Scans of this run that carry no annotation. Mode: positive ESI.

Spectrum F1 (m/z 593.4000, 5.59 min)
57.070   20; 71.086   19; 81.070   28; 89.060   30; 93.070   21; 95.085   30; 107.085   24; 109.101   19; 121.101   18; 593.403   100

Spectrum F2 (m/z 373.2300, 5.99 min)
58.081   3; 90.977   100; 106.852   3; 158.966   3; 238.912   3; 327.226   70; 328.231   22; 342.967   3; 369.046   3

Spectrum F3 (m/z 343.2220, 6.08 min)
89.060   9; 90.977   19; 105.034   5; 107.967   32; 129.916   5; 163.077   8; 176.073   5; 228.249   5; 299.199   19; 343.222   100

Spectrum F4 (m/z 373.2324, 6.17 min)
90.976   100; 158.966   10; 178.939   2; 212.022   2; 238.910   3; 268.078   2; 327.192   7; 327.226   76; 328.230   20; 373.237   22

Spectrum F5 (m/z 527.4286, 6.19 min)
71.086   6; 90.977   17; 133.088   5; 158.965   10; 189.946   5; 219.101   5; 255.062   30; 361.768   5; 437.741   5; 527.428   100

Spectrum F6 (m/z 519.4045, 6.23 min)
80.948   15; 90.977   13; 158.965   5; 226.954   4; 235.109   5; 235.130   100; 236.137   8; 315.196   20; 493.782   4; 519.404   28

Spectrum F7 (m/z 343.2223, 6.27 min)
78.062   4; 89.060   6; 90.977   17; 107.968   18; 133.087   4; 133.826   4; 163.077   5; 299.199   16; 343.222   100

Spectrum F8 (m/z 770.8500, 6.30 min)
90.977   73; 105.026   5; 158.964   80; 226.951   100; 294.943   10; 642.546   8; 716.536   7; 750.602   7

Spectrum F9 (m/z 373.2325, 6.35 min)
59.050   2; 60.088   2; 90.977   96; 158.965   3; 238.910   3; 240.256   3; 256.758   3; 327.226   100; 328.230   22; 373.237   19

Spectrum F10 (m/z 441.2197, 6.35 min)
59.061   5; 73.029   5; 90.977   100; 158.965   8; 271.156   4; 327.226   74; 328.234   15; 333.934   4; 373.232   73; 374.242   15

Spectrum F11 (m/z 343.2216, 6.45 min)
75.921   5; 75.976   4; 80.022   4; 89.060   7; 90.977   21; 107.968   21; 163.077   5; 275.128   5; 299.199   10; 343.222   100

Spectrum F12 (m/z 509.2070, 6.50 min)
89.060   5; 90.977   100; 158.965   6; 179.986   5; 263.762   5; 327.226   99; 328.235   26; 373.232   81; 374.244   24; 477.047   6

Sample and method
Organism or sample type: Homo sapiens
Instrument: Q Exactive
Preparation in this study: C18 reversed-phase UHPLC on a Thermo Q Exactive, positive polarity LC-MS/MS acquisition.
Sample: material: feces; method: C18 RP-UHPLC, positive mode, Q Exactive
Data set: ONR HumanStudy
MassIVE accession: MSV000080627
